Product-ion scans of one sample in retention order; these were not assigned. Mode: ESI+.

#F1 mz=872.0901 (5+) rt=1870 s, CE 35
[1068.9541|100  801.9775|21  576.8646|13  1106.5317|6  1152.7189|4  965.7065|3  506.3195|3  1039.4568|3  1036.4357|2  908.3919|2  1068.2324|2]

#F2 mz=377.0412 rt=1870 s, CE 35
[308.9638|100  307.9757|36]

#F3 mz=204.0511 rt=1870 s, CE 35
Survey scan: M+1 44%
[176.0429|100  177.0535|64  184.1580|30  185.1703|26  147.1861|20  169.0831|18  158.1530|14  166.9853|13  160.1800|11  168.1216|10  140.0487|10  191.9501|8  193.1086|8  189.9663|7  160.9420|7  166.1528|7  121.0003|6  163.0795|6  186.1457|6  198.9733|5  194.2400|5  187.0276|4  148.1740|4  118.1284|3  175.1862|3  114.0762|3  178.9281|2  178.0702|2]

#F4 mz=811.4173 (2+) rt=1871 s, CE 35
[736.5694|100  680.5390|30  679.8212|23  737.5038|21  788.1484|17  1164.5656|17  666.0237|14  1165.5394|12  722.6081|12  1221.6117|7  1066.5107|6  1065.5109|6  793.2268|6  801.7339|5  727.7125|5  789.1693|4  793.9781|4  1166.5681|4  1222.7089|4  994.4184|4  667.0875|3  995.4802|3  723.4792|2  456.2354|2  1067.6267|2  308.2338|2]

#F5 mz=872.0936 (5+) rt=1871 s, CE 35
[1068.9664|100  801.9113|13  576.9063|12  1106.5364|6  1039.5333|4  965.8384|4  830.2877|4  1070.6561|4  520.2174|4  1152.6475|3  568.0463|3  562.9512|2  1144.3561|2]

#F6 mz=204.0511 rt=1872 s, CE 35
[175.9249|100  176.9055|69  168.8698|31  165.9520|25  95.0159|24  133.0593|21  186.0900|19  193.0607|17  189.0448|15  163.1456|15  166.9772|14  167.9900|13  160.9783|11  137.9796|11  196.9838|9  183.1683|8  193.9943|8  160.1738|8  191.8578|8  179.1147|7  200.9938|4  139.9450|4  174.2243|4  164.8309|3  148.1850|3  127.9352|2]

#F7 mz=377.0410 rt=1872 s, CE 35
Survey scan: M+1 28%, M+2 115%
[309.0737|100  307.9904|31]

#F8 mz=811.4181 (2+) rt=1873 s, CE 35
[736.5867|100  680.1113|53  737.4713|20  1164.5640|17  787.8557|13  666.0530|13  722.6364|11  1165.5312|10  788.6094|10  681.0877|8  1221.5164|8  1065.4828|7  793.1266|7  794.0711|5  802.1390|5  801.4517|4  1222.5918|4  1166.5803|4  723.4999|4  727.7483|4  1066.4495|4  994.5530|3  728.3674|3  308.2736|3  538.2769|2  995.6058|2]

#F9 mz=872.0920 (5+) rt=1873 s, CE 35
[1068.9604|100  801.9310|16  576.8394|11  1068.3567|8  965.7422|6  1070.2266|5  1152.5571|5  1106.4485|4  520.3300|4  1039.4337|4  830.1373|3  1144.1321|2  562.7846|2  926.3784|2  511.4023|2]

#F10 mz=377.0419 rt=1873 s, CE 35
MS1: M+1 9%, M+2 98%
[308.9994|100  307.9957|32]

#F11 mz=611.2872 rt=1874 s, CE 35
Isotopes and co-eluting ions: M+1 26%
[449.2079|100  398.2279|99  397.2327|45  448.1894|42  578.2415|31  450.3124|20  399.2148|20  366.2971|13  195.0622|12  437.1578|11  436.2252|9  369.2794|9  579.3627|9  365.3140|7  236.1323|7  593.3307|6  196.1037|6  368.2471|6  592.2626|5  237.2324|5  367.2258|4  224.1616|4  435.2392|3  414.3801|3  438.1672|2  380.2562|2  192.1788|2]

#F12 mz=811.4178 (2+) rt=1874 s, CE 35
[736.5641|100  680.0786|44  737.4948|18  788.1173|17  1164.5923|16  722.6212|12  1165.5535|9  681.1353|8  666.5312|8  793.5562|7  1065.4884|7  665.7867|7  1221.5393|6  1222.6577|4  1066.5754|4  801.7548|4  727.7188|4  994.4566|4  789.1697|3  1166.6461|3  308.2604|3  995.4970|3  723.5320|2  728.4802|2  538.3582|2  456.2944|2]

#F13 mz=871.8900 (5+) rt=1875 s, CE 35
[1068.8597|100  801.8914|14  576.8621|14  1106.4938|7  1070.0779|5  1152.6310|4  965.8191|4  520.2268|2  1039.5400|2  926.6010|2]

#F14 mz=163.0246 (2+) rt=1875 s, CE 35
[120.9519|100  73.0198|24  91.0956|14  86.9727|8  89.0633|4  103.0772|3  93.0469|3  107.0670|3]

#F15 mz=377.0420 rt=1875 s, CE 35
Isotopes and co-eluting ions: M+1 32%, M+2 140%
[308.9713|100  307.9877|33]

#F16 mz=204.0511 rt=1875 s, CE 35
[175.8970|100  177.0876|75  189.1266|27  169.1807|25  161.1638|15  183.0623|14  168.1494|13  166.9995|13  139.9789|11  192.2199|10  162.9412|9  112.0289|8  138.0757|8  158.1336|8  173.9293|7  145.0854|7  188.2040|7  165.9698|6  186.2382|6  169.9175|5  131.9003|5  194.1703|5  106.9259|4  159.9734|2  83.0874|2]

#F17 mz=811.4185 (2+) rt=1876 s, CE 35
[736.6720|100  680.1159|51  737.5604|22  788.2207|21  681.0110|17  1165.6121|13  1164.6025|13  666.1124|13  722.7698|10  1065.4894|8  1221.5361|7  793.6343|6  1066.4806|5  728.0290|5  801.6929|5  789.0445|5  1222.6283|4  723.6732|4  794.3372|4  994.4886|4  792.8792|4  538.4369|3  308.2029|2  456.2935|2  1166.7620|2  626.2648|2  1359.1703|2  666.9666|2]

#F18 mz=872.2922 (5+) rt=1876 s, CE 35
[1068.8898|100  801.8976|12  576.7211|8  1106.7126|7  1069.9583|5  965.6695|5  520.3568|4  567.9807|4  1152.5609|4  1039.5785|3  1070.7570|3  830.2935|2]

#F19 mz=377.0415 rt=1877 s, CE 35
[309.0906|100  308.0079|30]

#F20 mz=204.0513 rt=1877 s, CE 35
[176.9478|100  175.9549|90  195.0660|67  163.0806|25  160.9400|22  168.0728|20  138.0846|17  188.9555|17  188.2302|12  166.8661|9  174.1494|8  157.9454|7  184.1358|6  126.0721|5  146.0108|4  140.0483|4  179.0603|4  113.9296|3  100.0519|3  145.1894|3]

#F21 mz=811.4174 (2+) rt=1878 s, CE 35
[737.0153|100  736.2958|87  680.1126|72  788.1620|30  1164.5399|26  666.0645|20  722.5865|20  1165.5636|16  793.1299|12  801.7087|12  1221.5815|11  681.1144|10  1065.4420|10  789.1886|8  994.4352|7  1066.5087|7  723.6384|6  1222.7380|6  1166.6530|5  780.2399|5  728.0500|4  794.0438|4  737.9331|4  995.4866|4  456.2231|4  727.4109|3  1223.9138|3  555.3029|3]

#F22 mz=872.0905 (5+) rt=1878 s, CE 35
[1068.9260|100  801.8687|15  576.8764|10  1106.5452|8  520.3578|6  1070.9363|4  567.9412|3  830.1562|3  1144.2295|2  965.7168|2  506.3854|2  1152.4375|2  1039.5549|2  998.8133|2]

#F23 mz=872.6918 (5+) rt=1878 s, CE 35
[1069.1238|100  801.9299|13  576.9340|11  1106.9183|5  1068.3289|4  802.6706|4  830.1271|4  1152.5259|4  1070.7859|4  1039.4620|3  966.1691|3  520.1809|3  1072.0562|2  1144.2020|2  511.4845|2]

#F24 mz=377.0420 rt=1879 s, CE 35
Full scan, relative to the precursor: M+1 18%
[308.9948|100  308.0386|37]

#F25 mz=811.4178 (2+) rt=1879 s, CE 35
[736.5995|100  680.0935|48  788.0921|17  1164.5549|14  737.5403|13  722.6306|12  680.9312|9  1165.5601|8  666.4893|7  1065.4980|7  1221.6051|7  793.3327|7  665.7751|6  1066.5328|5  789.0003|5  994.4533|4  728.0267|4  802.1234|4  1222.6373|4  723.4709|4  1166.5862|3  995.5076|2  308.2503|2  794.2512|2  456.2015|2  801.3930|2]

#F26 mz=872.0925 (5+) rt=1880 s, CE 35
[1068.9230|100  801.8104|12  576.7680|9  1106.5847|7  965.7315|5  830.1276|3  520.3267|3  1152.5260|3  577.4147|2  926.5119|2  802.4509|2  1144.1129|2  1039.5643|2]

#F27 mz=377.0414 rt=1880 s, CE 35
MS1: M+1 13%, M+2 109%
[309.0155|100  308.0047|33]

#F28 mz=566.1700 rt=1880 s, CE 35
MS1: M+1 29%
[525.0019|100  523.8885|45  548.0716|25  521.0909|19  439.0639|15  546.9483|14  519.7014|13  438.0233|12  402.2521|12  501.9171|8  480.2238|7  522.1216|7  421.0998|7  481.3580|6  553.2782|5  538.4138|5  474.2449|5  537.0610|5  492.2866|5  403.4366|5  557.8012|4  369.8764|4  507.1531|4  529.8409|4  407.1213|4  460.7116|4  533.4711|3  511.7793|3]

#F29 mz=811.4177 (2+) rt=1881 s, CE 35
[736.6065|100  679.9111|30  680.6753|27  788.1420|18  737.5337|15  1164.5367|12  722.6909|11  1165.5819|11  665.8439|8  1221.6345|7  1065.5403|7  793.2398|7  666.5469|7  727.6378|6  801.7436|5  1222.6447|5  789.0645|4  794.1020|4  1166.6743|4  1066.5717|4  994.4177|3  723.6578|3  538.3686|2  308.2021|2]

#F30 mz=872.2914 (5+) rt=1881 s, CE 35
[1068.9833|100  801.9161|15  576.8976|15  1106.6228|7  1068.2690|6  965.7329|5  1152.6296|4  520.3483|4  830.0656|3  1070.7397|3  1039.5140|3  562.8057|2  926.4545|2  998.8965|2  567.9783|2]

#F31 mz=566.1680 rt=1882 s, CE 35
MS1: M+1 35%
[525.0202|100  523.9150|95  547.1843|19  538.4604|19  519.8915|17  438.2042|16  439.1303|14  402.2948|13  548.0844|13  480.0599|12  506.8340|11  522.1848|10  521.2056|9  549.2391|8  474.1112|8  414.9410|8  460.8214|8  481.1013|7  403.7186|6  529.6674|6  508.7204|5  446.8242|5  437.3344|5  468.3490|4  551.4279|4  459.3035|4  550.1360|4  405.3315|4]

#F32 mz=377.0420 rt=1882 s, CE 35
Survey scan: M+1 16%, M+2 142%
[308.9784|100  307.9646|32]

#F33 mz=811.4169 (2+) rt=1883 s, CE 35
[736.5756|100  680.5867|30  679.8580|28  737.4880|18  1164.5353|17  665.9722|13  787.8797|11  788.5718|11  1165.5127|10  1065.5090|8  722.3668|7  793.1719|7  723.0968|6  802.0034|6  1221.5786|6  1222.6331|5  727.7531|5  1066.5208|4  994.4626|3  1166.5304|3  308.1986|3  793.9200|3  780.4658|2  456.2514|2  995.5217|2  667.0206|2  728.5948|2]

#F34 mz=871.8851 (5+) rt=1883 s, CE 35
[1069.0566|100  801.9807|18  576.9572|13  1068.4369|10  1106.5154|6  1152.6448|4  965.9990|4  830.4212|4  1070.5382|4  567.9647|3  520.1886|3  1039.5269|3  511.5143|2  998.8489|2]

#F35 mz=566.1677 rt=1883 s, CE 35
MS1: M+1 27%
[524.8267|100  523.8138|58  519.9396|26  547.5461|22  439.0731|18  437.9014|16  522.1545|8  402.3881|8  543.9066|7  553.6048|7  548.6445|7  507.2031|6  520.9977|6  542.1057|5  506.1366|5  461.0382|4  549.3535|4  480.2914|4  500.2993|4  473.9788|4  543.2349|4  481.2300|4  318.1191|4  502.9572|3  482.0390|3  368.9505|3  536.0063|3  550.2598|3]

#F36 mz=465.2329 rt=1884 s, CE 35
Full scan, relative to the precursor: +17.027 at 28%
[447.3327|100  423.9690|46  455.7596|44  421.2809|33  391.1341|32  351.3439|25  419.1205|25  409.8344|25  423.1672|25  230.9436|25  370.3774|23  428.8997|20  448.7305|19  373.1468|18  430.2376|16  281.1494|14  437.3034|14  436.4272|13  324.2469|13  393.2510|13  372.3110|12  457.8446|11  444.9928|11  439.9432|11  405.1843|10  444.1859|10  344.8105|10  249.1748|10]

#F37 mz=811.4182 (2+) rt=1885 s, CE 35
[736.9932|100  736.3591|83  680.0807|78  788.1677|25  1164.5956|22  722.6979|19  681.0002|15  666.5309|15  1165.5503|14  1065.4675|12  793.6049|11  1221.5895|10  665.7766|10  801.7204|10  727.9247|9  788.9988|8  994.4476|7  1066.4990|6  1222.5535|6  737.9265|5  1166.5802|5  308.2666|4  792.7933|4  723.6166|3  456.3140|3  995.5378|3  1223.6168|3  538.2969|3]

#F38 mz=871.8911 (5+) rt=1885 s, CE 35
[1069.0317|100  801.9683|16  576.7108|7  1068.3524|5  1106.4556|5  1152.6002|4  520.4120|4  965.9097|4  1039.4595|3  577.4709|3  830.5643|3  1107.1884|3  1070.5482|2  1144.2671|2]

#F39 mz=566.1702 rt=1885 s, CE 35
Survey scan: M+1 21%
[525.1263|100  524.3782|89  548.0314|70  547.2117|54  460.7858|46  519.8889|36  521.0756|29  402.3832|27  522.2164|24  438.1229|23  523.5162|21  468.8255|20  507.1035|16  439.0698|15  331.2970|15  549.0099|14  365.6575|13  479.9827|12  399.4127|11  343.2251|11  353.3264|11  544.5447|11  370.1107|11  473.9395|10  317.3006|10  538.6115|10  403.1904|10  393.4125|9]

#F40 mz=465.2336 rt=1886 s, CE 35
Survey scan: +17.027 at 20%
[447.3742|100  446.7403|75  423.8386|51  375.0866|40  379.0345|34  249.1071|30  456.2617|26  459.0419|22  453.0496|22  373.2334|22  383.8990|22  216.8472|21  390.9228|21  448.9738|21  398.3877|21  300.1543|19  406.1747|18  444.2576|18  385.2472|18  427.1727|18  305.1933|17  401.8881|17  415.3918|16  419.0691|14  318.9406|13  336.1301|13  292.2346|13  408.9061|12]

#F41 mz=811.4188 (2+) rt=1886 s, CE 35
[736.5977|100  680.5193|37  679.7978|23  737.5350|23  1164.5933|21  788.2035|20  666.0781|14  1165.5703|12  722.6446|12  1065.4636|8  801.7394|7  1221.5687|7  793.2617|6  794.1337|5  1222.6560|5  1066.5139|4  1166.5256|4  681.4932|4  789.1946|4  727.6129|4  994.4035|4  308.1937|3  666.9646|3  456.1595|3  723.4880|3  671.2154|2  1067.5925|2]

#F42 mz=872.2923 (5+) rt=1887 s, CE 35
[1068.9058|100  801.8976|15  576.9350|11  965.8206|6  1152.5801|4  1106.4655|4  830.0782|3  520.1663|3  1039.5654|3  1070.5974|2  926.4589|2]

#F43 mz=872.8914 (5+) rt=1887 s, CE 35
[1068.7516|100  1069.5013|83  801.9429|20  576.8140|16  520.3907|8  1106.6017|8  965.9196|7  577.4725|6  830.4044|6  1070.9980|4  511.3656|4  1039.5007|4  1152.5615|4  802.7076|3  1153.6582|3  563.0289|3  1448.1331|3  567.6711|3  1072.5182|2  1040.4899|2  455.1927|2  1107.4232|2]

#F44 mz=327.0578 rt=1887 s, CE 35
[236.9129|100  163.0156|82  309.0407|27  281.1927|26  250.9944|23  284.1472|23  270.2541|22  269.1809|16  146.9984|15  178.9187|14  216.9782|13  283.1444|11  120.9934|9  308.1453|8  236.1592|7  318.2146|6  233.0481|6  311.0547|6  271.2205|5  229.0565|5  286.0773|4  105.0275|4  235.1095|3  295.2808|3  298.6931|3  152.9692|3  327.0614|3  309.9455|3]

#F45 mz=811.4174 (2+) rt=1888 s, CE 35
[736.6102|100  680.1322|50  737.4365|20  1164.5457|17  788.5897|13  722.6547|12  681.0058|10  793.1474|9  787.9020|9  1165.5474|8  666.5349|8  1065.4985|7  1221.5658|7  665.7823|6  1222.5427|5  727.7300|4  1066.5078|4  793.8817|4  1166.5286|3  994.4290|3  308.2712|3  802.1960|3  723.5579|2  801.3640|2  439.0392|2  995.4736|2]

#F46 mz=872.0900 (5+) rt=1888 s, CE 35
[1068.8220|100  801.8370|19  576.8762|11  1106.7776|8  1069.8694|6  1152.6560|5  520.1559|5  830.1274|4  965.8303|3  511.5021|3  1039.5321|3  1144.1938|2]

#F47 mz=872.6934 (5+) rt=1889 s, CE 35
[1069.1377|100  802.0300|16  576.9461|12  1068.4434|7  1106.7075|5  965.9009|5  520.3944|4  1152.5205|3  1039.5220|3  830.2136|3  568.1082|2  562.9692|2]

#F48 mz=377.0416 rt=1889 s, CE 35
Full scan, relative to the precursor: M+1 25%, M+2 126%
[308.9923|100  307.9880|31]

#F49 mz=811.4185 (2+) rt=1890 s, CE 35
[736.5745|100  680.5172|33  679.8005|27  737.5138|23  788.1309|21  1164.5343|16  1165.6235|12  722.3623|9  1065.5071|8  723.1712|7  666.4857|7  665.8754|6  801.6810|6  1221.5715|6  793.5170|6  1222.4991|5  727.7109|4  1066.4314|4  681.4279|4  788.9717|4  1166.5527|3  994.4332|3  308.1052|3  995.5087|3  728.4880|3  792.7784|3  456.2072|2  794.6624|2]

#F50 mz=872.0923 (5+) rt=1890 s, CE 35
[1068.8307|100  801.8939|17  576.8906|11  1069.7679|8  1106.4174|7  520.2008|4  965.7700|4  568.0119|3  1039.5266|3  1152.5134|3  562.8900|3  830.1505|2  1071.0531|2]

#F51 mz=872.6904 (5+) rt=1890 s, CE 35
[1069.1479|100  801.9758|14  576.9498|11  1068.4551|8  1106.5740|5  966.0627|4  520.1905|4  1152.5750|3  1039.5798|3  563.0063|3  568.1133|3  1107.2135|2  1071.0632|2]

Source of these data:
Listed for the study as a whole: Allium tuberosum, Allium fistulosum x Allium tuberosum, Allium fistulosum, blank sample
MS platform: LTQ-FT (Thermo Fisher Scientific)
Sample: tissue: leaf; organism: Allium tuberosum; cultivar: Kinumidori
Data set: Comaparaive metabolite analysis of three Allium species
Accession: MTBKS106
